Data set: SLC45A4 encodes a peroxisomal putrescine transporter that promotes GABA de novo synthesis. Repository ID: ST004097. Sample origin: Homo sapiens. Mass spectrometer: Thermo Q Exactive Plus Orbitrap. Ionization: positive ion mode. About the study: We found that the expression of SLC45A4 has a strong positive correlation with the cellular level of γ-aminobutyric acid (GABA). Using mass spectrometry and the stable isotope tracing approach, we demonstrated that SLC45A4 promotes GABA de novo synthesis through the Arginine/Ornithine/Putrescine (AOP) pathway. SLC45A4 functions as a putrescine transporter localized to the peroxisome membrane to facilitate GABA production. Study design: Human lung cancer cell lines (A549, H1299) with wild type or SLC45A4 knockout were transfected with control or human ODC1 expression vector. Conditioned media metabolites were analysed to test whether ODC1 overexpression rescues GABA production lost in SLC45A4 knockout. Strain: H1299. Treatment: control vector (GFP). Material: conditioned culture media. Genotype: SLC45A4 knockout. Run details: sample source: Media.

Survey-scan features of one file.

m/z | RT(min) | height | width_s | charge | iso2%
276.119 | 9.64 | 1.1e5 | 7 | - | -
158.056 | 9.64 | 6.6e4 | 31 | - | -
243.065 | 9.64 | 5.8e4 | 81 | - | -
198.186 | 9.64 | 5.1e4 | 152 | - | -
180.895 | 9.64 | 4.6e4 | 2 | - | -
183.113 | 9.64 | 4.3e4 | 17 | - | -
203.068 | 9.65 | 2.2e5 | 82 | - | -
129.077 | 9.65 | 1.3e5 | 485 | - | -
162.076 | 9.65 | 1.0e5 | 44 | - | -
264.846 | 9.65 | 1.0e5 | 16 | - | -
238.180 | 9.65 | 7.3e4 | 384 | - | -
206.068 | 9.65 | 7.0e4 | 530 | - | -
120.066 | 9.65 | 6.4e4 | 46 | - | -
262.165 | 9.65 | 4.8e4 | 20 | - | -
344.207 | 9.65 | 4.7e4 | 14 | - | -
182.068 | 9.66 | 1.3e5 | 571 | - | -
85.040 | 9.66 | 5.0e4 | 83 | - | -
215.053 | 9.67 | 4.9e4 | 9 | - | -
150.076 | 9.67 | 4.3e4 | 20 | - | -
201.037 | 9.68 | 5.5e4 | 12 | - | -
181.134 | 9.69 | 5.5e4 | 79 | - | -
203.151 | 9.70 | 8.0e4 | 18 | - | -
280.175 | 9.70 | 4.4e4 | 13 | - | -
267.172 | 9.72 | 4.3e4 | 5 | - | -
153.077 | 9.73 | 5.4e4 | 56 | - | -
123.085 | 9.74 | 5.5e4 | 32 | - | -
146.093 | 9.74 | 5.4e4 | 53 | - | -
274.960 | 9.74 | 5.2e4 | 21 | - | -
200.201 | 9.75 | 5.1e4 | 47 | - | -
108.056 | 9.76 | 5.4e4 | 67 | - | -
278.212 | 9.77 | 5.3e4 | 208 | - | -
226.144 | 9.79 | 7.4e4 | 693 | - | -
584.357 | 9.79 | 4.6e4 | 5 | - | -
195.149 | 9.79 | 4.3e4 | 15 | - | -
402.117 | 9.79 | 4.2e4 | 56 | - | -
127.062 | 9.80 | 4.7e4 | 52 | - | -
224.150 | 9.80 | 4.7e4 | 57 | - | -
113.054 | 9.81 | 4.4e4 | 33 | - | -
266.175 | 9.82 | 4.3e4 | 16 | - | -
350.327 | 9.83 | 4.3e4 | 15 | - | -
239.089 | 9.86 | 9.6e4 | 358 | - | -
247.227 | 9.86 | 5.1e4 | 202 | - | -
584.357 | 9.88 | 4.9e4 | 19 | - | -
262.113 | 9.88 | 4.3e4 | 15 | - | -
118.066 | 9.89 | 6.6e4 | 398 | - | -
338.108 | 9.89 | 5.6e4 | 80 | - | -
357.283 | 9.89 | 4.3e4 | 3 | - | -
385.210 | 9.89 | 4.8e4 | 60 | - | -
233.005 | 9.89 | 4.3e4 | 7 | - | -
249.050 | 9.92 | 1.5e5 | 196 | - | -
233.079 | 9.92 | 1.0e5 | 349 | - | -
393.298 | 9.93 | 6.3e4 | 172 | - | -
157.975 | 9.93 | 4.9e4 | 110 | - | -
267.144 | 9.93 | 4.6e4 | 15 | - | -
192.139 | 9.94 | 4.3e4 | 5 | - | -
172.058 | 9.99 | 7.0e4 | 74 | - | -
271.079 | 10.01 | 5.2e4 | 72 | - | -
287.100 | 10.02 | 4.8e4 | 167 | - | -
199.999 | 10.02 | 4.7e4 | 74 | - | -
233.005 | 10.02 | 4.3e4 | 42 | - | -
182.139 | 10.03 | 4.6e4 | 44 | - | -
197.968 | 10.03 | 4.4e4 | 7 | - | -
388.212 | 10.03 | 4.3e4 | 5 | - | -
200.201 | 10.06 | 4.2e4 | 21 | - | -
263.013 | 10.10 | 1.2e5 | 33 | - | -
159.113 | 10.14 | 4.6e4 | 73 | - | -
241.148 | 10.20 | 4.3e4 | 65 | - | -
186.953 | 10.21 | 5.3e4 | 70 | - | -
205.143 | 10.21 | 4.6e4 | 114 | - | -
247.034 | 10.21 | 9.5e4 | 182 | - | -
195.155 | 10.22 | 8.5e4 | 14 | - | -
253.045 | 10.24 | 5.5e4 | 202 | - | -
584.357 | 10.25 | 4.7e4 | 8 | - | -
540.331 | 10.27 | 4.4e4 | 16 | - | -
120.066 | 10.31 | 4.3e4 | 13 | - | -
350.327 | 10.36 | 4.4e4 | 37 | - | -
264.061 | 10.40 | 8.9e4 | 206 | - | -
584.357 | 10.40 | 4.7e4 | 18 | - | -
280.954 | 10.48 | 4.3e4 | 56 | - | -
163.907 | 10.49 | 4.2e4 | 41 | - | -
438.380 | 10.51 | 4.3e4 | 18 | - | -
259.105 | 10.51 | 4.3e4 | 74 | - | -
163.983 | 10.52 | 4.7e4 | 49 | - | -
269.016 | 10.53 | 1.4e5 | 69 | - | -
107.967 | 10.53 | 6.6e4 | 213 | - | -
141.102 | 10.53 | 4.3e4 | 23 | - | -
203.934 | 10.58 | 1.0e5 | 78 | - | -
178.881 | 10.58 | 4.6e4 | 8 | - | -
227.068 | 10.62 | 1.4e5 | 208 | - | -
628.383 | 10.65 | 4.6e4 | 7 | - | -
267.144 | 10.71 | 4.2e4 | 24 | - | -
503.330 | 10.72 | 4.5e4 | 7 | - | -
264.145 | 10.73 | 4.3e4 | 7 | - | -
248.170 | 10.74 | 4.5e4 | 8 | - | -
123.085 | 10.74 | 4.4e4 | 48 | - | -
401.208 | 10.74 | 1.4e5 | 185 | - | -
213.160 | 10.74 | 5.0e4 | 165 | - | -
399.178 | 10.75 | 7.1e4 | 102 | - | -
309.218 | 10.75 | 4.9e4 | 195 | - | -
301.089 | 10.75 | 4.4e4 | 11 | - | -
225.103 | 10.80 | 1.9e5 | 27 | - | -
112.113 | 10.80 | 5.4e4 | 63 | - | -
438.380 | 10.80 | 4.2e4 | 18 | - | -
361.271 | 10.80 | 5.5e4 | 13 | - | -
404.250 | 10.80 | 5.2e4 | 95 | - | -
176.117 | 10.80 | 4.4e4 | 19 | - | -
197.101 | 10.81 | 1.2e5 | 27 | - | -
481.317 | 10.81 | 6.0e4 | 154 | - | -
141.102 | 10.81 | 4.3e4 | 5 | - | -
219.095 | 10.82 | 5.3e4 | 21 | - | -
99.045 | 10.83 | 4.2e4 | 15 | - | -
208.118 | 10.84 | 4.7e4 | 10 | - | -
134.111 | 10.84 | 2.0e5 | 35 | - | -
180.108 | 10.84 | 7.8e4 | 36 | - | -
181.217 | 10.86 | 7.4e4 | 17 | - | -
540.331 | 10.86 | 5.0e4 | 10 | - | -
176.123 | 10.86 | 2.0e5 | 26 | - | -
112.087 | 10.86 | 9.3e4 | 34 | - | -
87.067 | 10.86 | 5.5e4 | 133 | - | -
157.170 | 10.86 | 4.7e4 | 55 | - | -
210.113 | 10.86 | 4.3e4 | 8 | - | -
152.203 | 10.87 | 7.3e4 | 31 | - | -
129.114 | 10.87 | 6.2e4 | 31 | - | -
164.113 | 10.88 | 7.9e4 | 22 | - | -
202.118 | 10.88 | 4.6e4 | 16 | - | -
153.125 | 10.89 | 1.4e5 | 34 | - | -
131.112 | 10.89 | 8.3e4 | 29 | - | -
259.116 | 10.89 | 6.3e4 | 72 | - | -
271.079 | 10.89 | 4.7e4 | 8 | - | -
179.124 | 10.90 | 1.5e5 | 33 | - | -
650.396 | 10.90 | 5.4e4 | 4 | - | -
131.101 | 10.90 | 4.5e4 | 13 | - | -
303.047 | 10.90 | 2.0e5 | 27 | - | -
335.182 | 10.90 | 6.9e4 | 190 | - | -
177.108 | 10.90 | 4.5e4 | 24 | - | -
89.090 | 10.91 | 5.4e4 | 38 | - | -
133.099 | 10.92 | 1.4e5 | 23 | - | -
343.039 | 10.92 | 9.2e4 | 26 | - | -
136.112 | 10.92 | 7.4e4 | 34 | - | -
166.098 | 10.92 | 5.3e4 | 516 | - | -
157.084 | 10.92 | 4.3e4 | 42 | - | -
264.145 | 10.92 | 5.1e4 | 17 | - | -
232.047 | 10.92 | 4.3e4 | 5 | - | -
350.327 | 10.93 | 4.5e4 | 39 | - | -
150.125 | 10.93 | 1.3e5 | 33 | - | -
191.092 | 10.93 | 4.2e4 | 5 | - | -
402.117 | 10.96 | 4.3e4 | 2 | - | -
584.357 | 10.96 | 5.7e4 | 28 | - | -
322.213 | 10.96 | 4.2e4 | 6 | - | -
208.118 | 10.97 | 4.3e4 | 6 | - | -
146.093 | 10.97 | 7.2e4 | 57 | - | -
114.067 | 10.97 | 4.6e4 | 25 | - | -
130.159 | 10.98 | 1.2e5 | 403 | - | -
420.280 | 10.98 | 9.0e4 | 105 | - | -
207.159 | 10.98 | 5.9e4 | 540 | - | -
628.384 | 10.98 | 4.3e4 | 2 | - | -
181.217 | 10.98 | 5.5e4 | 12 | - | -
241.148 | 10.98 | 4.6e4 | 37 | - | -
205.033 | 11.00 | 5.5e4 | 150 | - | -
650.396 | 11.01 | 4.3e4 | 8 | - | -
540.331 | 11.01 | 4.2e4 | 3 | - | -
199.999 | 11.06 | 4.3e4 | 28 | - | -
139.087 | 11.09 | 4.3e4 | 20 | - | -
296.171 | 11.10 | 5.1e4 | 8 | - | -
222.149 | 11.10 | 4.4e4 | 23 | - | -
132.077 | 11.13 | 4.5e4 | 31 | - | -
338.108 | 11.15 | 5.9e4 | 92 | - | -
208.118 | 11.15 | 4.6e4 | 27 | - | -
215.125 | 11.18 | 8.8e4 | 191 | - | -
402.118 | 11.19 | 4.9e4 | 18 | - | -
178.073 | 11.19 | 4.5e4 | 8 | - | -
584.357 | 11.19 | 4.8e4 | 13 | - | -
121.102 | 11.23 | 6.1e4 | 41 | - | -
121.088 | 11.25 | 2.3e5 | 35 | - | -
138.129 | 11.25 | 1.6e5 | 37 | - | -
121.125 | 11.25 | 1.4e5 | 36 | - | -
140.138 | 11.27 | 7.7e4 | 35 | - | -
120.104 | 11.28 | 5.8e4 | 26 | - | -
650.396 | 11.28 | 4.9e4 | 13 | - | -
153.103 | 11.28 | 4.7e4 | 40 | - | -
628.383 | 11.33 | 4.4e4 | 7 | - | -
235.154 | 11.38 | 4.2e4 | 23 | - | -
76.104 | 11.46 | 4.9e4 | 39 | - | -
394.353 | 11.46 | 4.3e4 | 10 | - | -
650.396 | 11.53 | 4.3e4 | 6 | - | -
191.077 | 11.55 | 5.3e4 | 23 | - | -
402.118 | 11.55 | 4.4e4 | 38 | - | -
148.116 | 11.62 | 6.4e4 | 28 | - | -
160.097 | 11.64 | 4.3e4 | 40 | - | -
102.092 | 11.67 | 2.0e5 | 462 | - | -
438.380 | 11.68 | 4.2e4 | 74 | - | -
112.113 | 11.72 | 4.6e4 | 44 | - | -
241.148 | 11.74 | 4.3e4 | 27 | - | -
99.092 | 11.76 | 5.9e4 | 69 | - | -
119.086 | 11.76 | 5.4e4 | 206 | - | -
178.881 | 11.85 | 4.5e4 | 38 | - | -
185.165 | 11.86 | 4.8e4 | 215 | - | -
350.327 | 11.86 | 4.4e4 | 65 | - | -
198.186 | 11.91 | 4.3e4 | 41 | - | -
248.170 | 11.94 | 4.4e4 | 10 | - | -
